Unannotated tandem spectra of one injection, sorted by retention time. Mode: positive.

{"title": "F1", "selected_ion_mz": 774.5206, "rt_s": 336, "peaks": {"184.0742": 394, "575.5018": 127, "589.5175": 1000, "599.5015": 92, "601.5176": 242, "633.4868": 362, "756.5558": 30, "757.5193": 31, "757.5546": 29, "772.0859": 37}}

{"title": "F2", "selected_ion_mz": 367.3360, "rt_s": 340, "peaks": {"55.0595": 23, "81.0731": 47, "83.0863": 29, "88.1100": 20, "88.1136": 114, "89.1187": 30, "95.0899": 51, "131.0827": 72, "135.1193": 37, "151.1475": 26, "159.1102": 53, "199.1555": 30, "201.0549": 22, "224.1135": 16, "241.1918": 180, "266.1483": 120, "307.1618": 74, "367.3364": 1000}}

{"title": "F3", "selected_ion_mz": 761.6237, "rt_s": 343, "peaks": {"184.0735": 324, "576.5075": 60, "703.5707": 1000}}

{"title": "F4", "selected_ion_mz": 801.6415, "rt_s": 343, "peaks": {"184.0726": 244, "185.0708": 13, "444.2226": 25, "503.2929": 9, "615.5187": 13, "616.5324": 90, "626.5223": 21, "660.4953": 41, "660.5178": 37, "682.4445": 10, "731.5459": 13, "741.5475": 19, "742.4798": 17, "756.5540": 20, "780.5637": 22, "781.5629": 16, "799.0746": 10, "801.6420": 1000}}

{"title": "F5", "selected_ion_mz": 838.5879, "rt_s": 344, "peaks": {"651.5327": 146, "652.5355": 226, "653.5394": 1000, "697.5083": 32, "780.5524": 73}}

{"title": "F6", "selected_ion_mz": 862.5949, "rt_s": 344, "peaks": {"184.0721": 104, "264.2680": 83, "502.4937": 39, "520.5090": 212, "538.5320": 32, "568.3459": 26, "651.5338": 59, "653.5406": 19, "677.5533": 89, "682.5570": 48, "804.5508": 682, "844.6087": 287, "854.5458": 15, "862.6077": 1000}}

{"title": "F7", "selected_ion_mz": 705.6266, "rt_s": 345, "peaks": {"86.0984": 21, "124.9999": 58, "184.0734": 1000, "185.0763": 498, "186.0778": 248, "687.5677": 84, "703.3270": 36}}

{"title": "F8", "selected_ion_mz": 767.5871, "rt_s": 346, "peaks": {"577.5154": 124, "578.5203": 1000, "626.5159": 57, "750.5323": 92}}

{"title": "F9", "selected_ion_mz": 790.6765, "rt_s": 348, "peaks": {"184.0733": 197, "603.5334": 116, "604.5367": 160, "605.5402": 882, "647.5051": 67, "648.5060": 107, "649.5080": 1000, "703.5721": 506}}

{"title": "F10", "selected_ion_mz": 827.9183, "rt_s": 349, "peaks": {"184.0726": 1000, "627.5189": 53, "627.5464": 58, "628.5352": 410, "628.5712": 80, "644.4711": 108, "740.5262": 116, "807.5662": 91}}

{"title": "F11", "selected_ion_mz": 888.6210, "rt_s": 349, "peaks": {"184.0724": 117, "341.3038": 30, "342.3056": 21, "627.5281": 69, "628.5319": 388, "703.5500": 28, "830.5635": 1000, "888.6161": 346}}

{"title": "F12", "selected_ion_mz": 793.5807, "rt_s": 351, "peaks": {"184.0737": 457, "185.0763": 61, "603.5345": 106, "604.5383": 1000, "776.5497": 101}}

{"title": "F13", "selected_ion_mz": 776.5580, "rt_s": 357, "peaks": {"184.0733": 149, "341.1776": 9, "591.5318": 64, "603.5390": 10, "604.5377": 29, "635.5009": 175, "718.5408": 6, "733.4095": 25, "756.5457": 6, "776.5662": 1000}}

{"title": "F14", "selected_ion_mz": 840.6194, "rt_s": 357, "peaks": {"184.0732": 175, "654.5546": 23, "655.5550": 109, "782.5662": 1000}}

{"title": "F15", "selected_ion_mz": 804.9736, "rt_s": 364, "peaks": {"184.0734": 1000, "185.0732": 40, "621.4788": 97, "623.4824": 49, "717.5568": 130, "745.4769": 133, "782.5620": 163, "783.5808": 245, "784.5634": 341, "784.5990": 136, "804.9816": 55}}

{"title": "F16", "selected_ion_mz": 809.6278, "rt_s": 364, "peaks": {"125.0007": 43, "184.0736": 1000, "185.0764": 507, "186.0780": 364, "187.0812": 46, "806.9940": 101}}

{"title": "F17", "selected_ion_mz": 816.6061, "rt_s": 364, "peaks": {"184.0739": 739, "185.0757": 46, "630.5545": 25, "631.5548": 119, "675.5225": 136, "806.5630": 432, "807.5692": 1000, "808.5753": 970, "809.5782": 415, "810.5893": 21}}

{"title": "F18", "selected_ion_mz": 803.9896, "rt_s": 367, "peaks": {"184.0728": 469, "185.0763": 36, "628.5246": 41, "745.4744": 33, "758.5523": 69, "782.5689": 637, "783.5671": 1000, "784.5723": 459, "785.5781": 42}}

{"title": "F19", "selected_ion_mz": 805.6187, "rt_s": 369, "peaks": {"124.9995": 46, "184.0734": 1000, "185.0752": 77, "478.3276": 44, "600.5001": 43, "621.4816": 130, "622.4865": 239, "624.5040": 191, "645.4787": 91, "650.5297": 59, "745.4474": 46, "746.4717": 146, "746.4958": 46, "769.4644": 76, "782.5666": 314, "783.5771": 99, "784.5732": 45, "804.0004": 75}}

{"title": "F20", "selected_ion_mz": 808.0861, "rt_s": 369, "peaks": {"86.0980": 27, "125.0001": 65, "184.0730": 1000, "185.0757": 266, "186.0771": 43, "804.9896": 37, "805.9877": 27}}

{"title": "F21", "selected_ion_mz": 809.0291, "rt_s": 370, "peaks": {"86.0979": 21, "125.0000": 49, "184.0733": 1000, "185.0761": 267, "186.0774": 107, "805.9924": 29}}

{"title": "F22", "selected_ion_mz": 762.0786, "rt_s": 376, "peaks": {"124.9998": 46, "184.0730": 1000, "185.0763": 404, "186.0777": 318, "187.0800": 65, "582.5466": 24, "600.5610": 51, "758.5616": 96, "759.1478": 27}}

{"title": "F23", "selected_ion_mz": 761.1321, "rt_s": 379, "peaks": {"124.9999": 33, "184.0731": 1000, "185.0761": 351, "186.0776": 211, "187.0803": 21, "759.1449": 34}}

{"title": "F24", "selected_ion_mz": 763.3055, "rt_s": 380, "peaks": {"184.0728": 871, "185.0760": 372, "186.0763": 552, "187.0824": 177, "188.0864": 58, "300.2844": 60, "565.5293": 109, "582.5386": 118, "583.5458": 513, "600.4940": 83, "600.5556": 300, "601.5574": 1000, "621.4702": 79, "621.4895": 71, "622.4844": 811, "623.5098": 133, "719.4608": 67, "720.4545": 415}}

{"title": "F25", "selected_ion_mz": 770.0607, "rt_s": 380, "peaks": {"170.0563": 94, "184.0732": 742, "313.2749": 116, "314.2776": 82, "580.5336": 132, "581.5404": 113, "599.5029": 321, "600.5092": 1000, "601.5114": 887, "626.5228": 83, "627.5309": 453, "628.5318": 340, "629.5363": 171, "722.4734": 148, "740.5135": 211, "758.5678": 600, "759.5660": 525, "760.5647": 87}}

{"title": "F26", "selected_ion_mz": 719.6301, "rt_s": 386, "peaks": {"184.0736": 526, "185.0764": 35, "575.4993": 29, "576.5041": 255, "577.5082": 198, "578.5108": 1000, "604.5389": 25}}

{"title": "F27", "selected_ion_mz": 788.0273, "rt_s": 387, "peaks": {"124.9995": 44, "184.0727": 1000, "185.0767": 314, "186.0774": 266, "187.0809": 31, "603.5297": 119, "625.5162": 47, "647.4975": 228, "745.4788": 83, "784.5800": 78, "785.0709": 38}}

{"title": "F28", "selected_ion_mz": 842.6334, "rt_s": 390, "peaks": {"184.0749": 163, "415.3208": 23, "602.5237": 44, "656.5696": 35, "657.5693": 292, "659.5070": 23, "701.5487": 497, "743.5383": 39, "759.5807": 37, "782.4980": 28, "783.4748": 25, "784.5822": 1000}}

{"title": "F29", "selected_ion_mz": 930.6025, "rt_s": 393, "peaks": {"220.0349": 10, "304.0798": 13, "341.3051": 42, "627.5302": 431, "846.5592": 108, "876.5693": 10, "894.5650": 21, "894.5950": 30, "912.5916": 98, "930.6024": 1000}}

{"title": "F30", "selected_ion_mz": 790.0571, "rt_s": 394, "peaks": {"184.0723": 103, "385.2734": 34, "605.5490": 275, "649.5160": 1000, "788.0014": 22}}

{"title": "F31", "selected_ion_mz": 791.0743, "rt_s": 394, "peaks": {"184.0728": 228, "605.5459": 193, "606.5479": 285, "649.5175": 408, "650.5192": 1000, "772.5746": 33}}

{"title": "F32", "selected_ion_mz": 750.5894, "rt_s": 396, "peaks": {"184.0727": 58, "266.2839": 23, "361.2744": 34, "364.2609": 215, "365.2644": 223, "366.2671": 109, "385.2735": 257, "386.2767": 501, "387.2815": 485, "390.2762": 24, "509.2849": 30, "510.2898": 38, "608.5089": 34, "609.5203": 1000, "732.5217": 46, "748.1376": 24}}

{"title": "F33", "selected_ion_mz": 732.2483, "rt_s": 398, "peaks": {"125.0014": 24, "184.0732": 1000, "185.0758": 97, "590.5234": 39, "591.5255": 130, "714.5847": 26, "730.2695": 21}}

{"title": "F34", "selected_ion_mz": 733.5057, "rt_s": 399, "peaks": {"125.0011": 40, "184.0725": 1000, "185.0760": 128, "186.0770": 45, "552.5080": 23, "592.5107": 54, "592.5456": 28, "715.6116": 29}}

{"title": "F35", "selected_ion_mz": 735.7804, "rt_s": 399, "peaks": {"86.0982": 44, "125.0005": 111, "166.0632": 22, "184.0731": 1000, "184.8570": 31, "184.9618": 54, "185.0754": 410, "479.3323": 31, "496.3378": 33, "497.3426": 48, "552.5060": 23, "733.2268": 133}}

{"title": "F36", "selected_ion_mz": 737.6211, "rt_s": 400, "peaks": {"125.0000": 41, "184.0737": 1000, "185.0764": 447, "186.0778": 357, "187.0800": 62, "735.2180": 46}}

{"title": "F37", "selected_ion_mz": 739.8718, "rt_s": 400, "peaks": {"71.0779": 31, "127.0115": 43, "184.0730": 528, "185.0766": 328, "186.0778": 480, "187.0785": 126, "187.0926": 65, "188.0795": 40, "313.2739": 178, "361.2708": 116, "584.5099": 33, "598.4772": 34, "598.5031": 67, "599.5019": 1000, "599.5515": 34, "737.2123": 62, "737.5840": 161}}

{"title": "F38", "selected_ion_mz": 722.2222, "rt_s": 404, "peaks": {"73.0856": 59, "164.0092": 44, "170.0541": 113, "184.0713": 94, "359.2474": 132, "359.2734": 66, "364.2618": 99, "551.5121": 163, "552.5130": 1000, "553.5065": 981, "581.5036": 42, "581.5537": 335, "679.4570": 339}}

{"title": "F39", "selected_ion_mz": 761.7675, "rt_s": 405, "peaks": {"86.0985": 45, "125.0004": 117, "166.0632": 24, "184.0733": 1000, "184.8569": 30, "184.9628": 53, "185.0754": 399, "496.3391": 23, "497.3416": 33, "578.5210": 26, "759.1581": 148}}

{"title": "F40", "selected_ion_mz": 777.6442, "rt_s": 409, "peaks": {"124.9980": 7, "184.0724": 341, "387.2875": 115, "388.2914": 152, "389.3082": 7, "390.2756": 63, "390.3102": 8, "391.2799": 47, "635.5312": 9, "636.5381": 123, "759.5459": 14, "775.1010": 9, "777.6392": 1000}}

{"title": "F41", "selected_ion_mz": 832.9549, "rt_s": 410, "peaks": {"184.0717": 1000, "185.0789": 84, "550.3345": 107, "604.5292": 84, "649.5095": 776, "651.5179": 117, "745.5938": 94, "745.6119": 75, "773.5009": 283, "773.5590": 115, "774.5939": 172, "787.4911": 77, "788.4630": 289, "811.6054": 183, "812.5906": 313, "813.5966": 137, "814.6436": 78, "829.9058": 79}}

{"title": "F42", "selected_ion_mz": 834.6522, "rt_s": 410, "peaks": {"86.0974": 40, "124.9994": 108, "166.0621": 25, "184.0721": 1000, "184.8563": 29, "184.9605": 48, "185.1668": 32, "506.3587": 25, "524.3693": 64, "550.3278": 33, "651.5329": 30, "831.9342": 199}}

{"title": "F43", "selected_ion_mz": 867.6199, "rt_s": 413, "peaks": {"184.0745": 21, "241.0992": 78, "341.3010": 19, "341.3207": 19, "627.5331": 492, "627.5586": 37, "682.5859": 104, "764.4539": 213, "768.5530": 686, "807.5073": 236, "809.5993": 59, "809.6558": 81, "867.6178": 1000}}

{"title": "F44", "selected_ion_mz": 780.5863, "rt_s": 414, "peaks": {"184.0730": 197, "185.0771": 6, "355.3204": 10, "494.3571": 6, "526.3303": 9, "639.5331": 155, "780.5835": 1000}}

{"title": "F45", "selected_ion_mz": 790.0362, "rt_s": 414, "peaks": {"124.9998": 34, "184.0726": 956, "185.0760": 360, "186.0774": 272, "187.0785": 35, "282.2784": 61, "592.5653": 63, "605.5444": 125, "610.5765": 539, "628.5850": 1000, "649.5217": 188, "747.4946": 39, "772.6382": 26, "786.5916": 92, "787.0749": 29}}

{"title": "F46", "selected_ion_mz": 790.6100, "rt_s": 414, "peaks": {"184.0731": 77, "185.0768": 35, "186.0774": 37, "264.2699": 16, "282.2784": 46, "300.2886": 17, "592.5655": 66, "605.5495": 43, "610.5757": 395, "628.5865": 716, "649.5129": 61, "747.4949": 15, "790.6157": 1000}}

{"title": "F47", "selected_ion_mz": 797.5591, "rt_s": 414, "peaks": {"170.0548": 86, "184.0749": 526, "185.0753": 98, "198.0879": 252, "199.0892": 64, "342.3083": 83, "627.5222": 261, "628.5380": 1000, "651.5323": 398, "654.5480": 327, "655.5486": 167, "656.5565": 857, "749.5158": 83, "768.5315": 86, "768.5679": 69, "776.0447": 77, "786.6006": 454, "792.6053": 83}}

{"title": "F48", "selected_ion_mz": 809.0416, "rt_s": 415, "peaks": {"124.9987": 23, "184.0727": 1000, "185.0754": 33, "506.3601": 22, "603.5348": 31, "625.5188": 48, "626.5191": 38, "629.5886": 46, "749.5079": 65, "750.5114": 64, "786.5929": 35, "787.6031": 24, "789.6145": 34, "791.6090": 26, "791.6351": 60, "807.0349": 26, "807.0825": 22, "809.0495": 80}}

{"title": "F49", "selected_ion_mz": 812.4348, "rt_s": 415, "peaks": {"124.9995": 44, "184.0732": 1000, "185.0761": 426, "186.0775": 174, "810.0096": 121}}

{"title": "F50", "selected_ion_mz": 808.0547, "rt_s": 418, "peaks": {"125.0009": 42, "146.9810": 26, "184.0731": 1000, "185.0774": 119, "186.0786": 20, "603.5386": 52, "625.5116": 206, "628.5686": 27, "629.5827": 20, "749.5071": 247, "786.5932": 122, "787.5737": 49, "787.6077": 106, "788.6108": 101, "790.6189": 31, "805.9727": 23, "806.0301": 37}}

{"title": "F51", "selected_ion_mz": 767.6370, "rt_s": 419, "peaks": {"184.0741": 143, "185.0789": 24, "341.3073": 163, "395.3160": 20, "603.5354": 38, "625.5154": 28, "626.5215": 383, "627.5325": 1000, "628.5477": 36, "750.5346": 24}}

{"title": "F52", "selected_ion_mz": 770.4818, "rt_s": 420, "peaks": {"341.3067": 88, "342.3101": 117, "343.3132": 68, "627.5336": 215, "628.5372": 360, "629.5388": 1000}}

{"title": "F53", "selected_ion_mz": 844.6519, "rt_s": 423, "peaks": {"184.0730": 117, "659.5907": 22, "786.5975": 1000, "844.6454": 260}}

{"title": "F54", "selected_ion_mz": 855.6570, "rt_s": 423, "peaks": {"341.3042": 62, "627.5334": 1000, "768.5504": 971, "855.6518": 574}}

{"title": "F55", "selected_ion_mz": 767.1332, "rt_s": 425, "peaks": {"184.0735": 364, "185.0754": 35, "339.2895": 54, "341.3009": 53, "342.3096": 49, "388.2990": 29, "389.2958": 62, "561.5312": 27, "584.5121": 22, "604.5472": 37, "612.5438": 24, "625.5164": 258, "625.5549": 41, "626.5212": 1000, "627.5305": 256, "708.4998": 40, "724.4954": 25, "765.0956": 23}}

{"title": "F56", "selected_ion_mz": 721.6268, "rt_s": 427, "peaks": {"125.0011": 50, "184.0738": 1000, "185.0768": 281, "580.5362": 131, "719.2861": 59}}

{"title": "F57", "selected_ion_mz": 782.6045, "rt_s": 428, "peaks": {"184.0735": 470, "341.3057": 50, "355.3206": 69, "627.5313": 567, "641.5477": 1000, "723.4908": 28, "780.0724": 32}}

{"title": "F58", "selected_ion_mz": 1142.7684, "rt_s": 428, "peaks": {"300.2945": 15, "385.2654": 18, "534.5244": 54, "552.5312": 79, "591.4975": 22, "620.6027": 32, "638.6075": 134, "638.6304": 33, "656.6205": 752, "752.5414": 28, "752.5691": 37, "776.5443": 31, "818.6732": 70, "980.7099": 164, "1142.7762": 1000}}

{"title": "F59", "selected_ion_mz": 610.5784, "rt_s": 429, "peaks": {"59.0635": 55, "252.2640": 50, "264.2679": 132, "283.2621": 114, "312.2661": 65, "313.2716": 92, "314.2765": 55, "336.2564": 41, "337.2737": 84, "338.2745": 74, "339.2797": 99, "340.2964": 42, "341.3000": 28, "574.5601": 102, "575.4937": 395, "592.5646": 280, "593.5067": 131, "610.5779": 1000}}

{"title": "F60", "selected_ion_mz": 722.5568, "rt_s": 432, "peaks": {"124.9993": 26, "184.0733": 1000, "185.0762": 316, "186.0778": 122, "579.5332": 78, "580.5355": 92, "581.5399": 764, "720.2833": 40}}

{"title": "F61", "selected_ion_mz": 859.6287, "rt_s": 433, "peaks": {"180.0439": 27, "184.0704": 77, "490.2715": 1000, "630.5552": 40, "635.5378": 123, "676.5378": 34, "680.6190": 27, "758.5497": 163, "759.6317": 67, "760.5710": 39, "772.5743": 77, "772.6088": 26, "799.4996": 40, "799.5349": 92, "800.4826": 56, "800.5121": 125, "800.6229": 46, "801.6199": 267}}

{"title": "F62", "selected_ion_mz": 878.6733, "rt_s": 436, "peaks": {"184.0734": 112, "820.6176": 1000, "878.6677": 237}}

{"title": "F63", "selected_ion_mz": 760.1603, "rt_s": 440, "peaks": {"124.9995": 22, "184.0733": 1000, "185.0761": 61, "619.5613": 22}}

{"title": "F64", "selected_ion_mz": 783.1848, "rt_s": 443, "peaks": {"184.0738": 1000, "264.2662": 56, "355.3152": 57, "600.4937": 53, "600.5767": 49, "602.5807": 47, "603.6044": 77, "614.5616": 133, "628.5323": 48, "641.5668": 408, "642.5538": 958, "724.5635": 104, "760.5803": 69, "762.6012": 163, "763.6029": 51, "764.6256": 91, "765.6407": 212, "781.0834": 69}}

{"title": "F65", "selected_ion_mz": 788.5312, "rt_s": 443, "peaks": {"86.0980": 37, "125.0003": 103, "166.0626": 24, "184.0731": 1000, "184.8565": 30, "184.9619": 49, "185.0737": 35, "185.1677": 29, "504.3436": 30, "506.3585": 22, "524.3683": 71, "605.5484": 30, "786.0986": 206}}

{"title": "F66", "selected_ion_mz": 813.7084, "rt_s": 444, "peaks": {"125.0008": 37, "184.0738": 1000, "185.0768": 333, "186.0781": 120, "795.6638": 79, "811.0711": 50}}

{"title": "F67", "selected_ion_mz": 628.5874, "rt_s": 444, "peaks": {"264.2665": 48, "270.2841": 12, "282.2783": 117, "300.2914": 41, "574.5620": 37, "592.5651": 114, "593.5178": 13, "610.5720": 597, "628.5828": 1000}}

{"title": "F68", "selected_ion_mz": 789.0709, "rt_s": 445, "peaks": {"86.0985": 26, "125.0005": 64, "184.0733": 1000, "185.0758": 94, "786.0925": 36, "787.0923": 33}}

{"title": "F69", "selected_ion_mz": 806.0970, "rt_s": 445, "peaks": {"124.9996": 26, "184.0731": 1000, "198.0890": 42, "651.5313": 70, "804.0057": 27, "806.1033": 98}}

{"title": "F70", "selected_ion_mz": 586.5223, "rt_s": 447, "peaks": {"285.2500": 24, "286.2438": 54, "287.2455": 34, "311.2582": 146, "312.2621": 247, "313.2674": 254, "314.2812": 312, "315.2795": 147, "340.2904": 25, "341.2972": 48, "549.4844": 59, "550.4750": 25, "551.4921": 1000, "569.5089": 94, "586.5292": 431}}

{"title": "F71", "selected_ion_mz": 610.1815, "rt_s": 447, "peaks": {"147.0626": 36, "221.0831": 104, "263.2393": 51, "267.0007": 94, "267.0112": 23, "281.0508": 132, "313.2732": 867, "337.2729": 466, "339.2895": 35, "355.0710": 478, "371.0990": 22, "400.9849": 40, "575.5010": 1000, "575.5740": 22, "577.1097": 44, "593.4926": 27, "593.5214": 25, "610.1819": 958}}

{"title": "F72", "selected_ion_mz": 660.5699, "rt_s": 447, "peaks": {"227.1793": 40, "269.2288": 40, "271.2390": 37, "289.2559": 43, "294.2297": 52, "311.2332": 60, "312.2368": 84, "313.2740": 511, "314.2778": 535, "315.2795": 260, "337.2741": 234, "339.2904": 114, "361.2722": 52, "363.2891": 247, "386.2766": 65, "387.2857": 187, "625.5093": 840, "643.5237": 1000}}

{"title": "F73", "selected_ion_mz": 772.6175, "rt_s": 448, "peaks": {"184.0737": 176, "631.5646": 583, "772.6094": 1000}}

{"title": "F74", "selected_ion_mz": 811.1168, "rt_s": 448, "peaks": {"124.9993": 21, "184.0735": 1000, "627.5297": 45, "628.5350": 37, "751.5228": 53, "752.5270": 70, "793.6541": 47, "809.0711": 30}}

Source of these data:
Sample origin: Mus musculus
Material: kidney
Genotype: db/db
Enos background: +/+
Health: diabetic
Data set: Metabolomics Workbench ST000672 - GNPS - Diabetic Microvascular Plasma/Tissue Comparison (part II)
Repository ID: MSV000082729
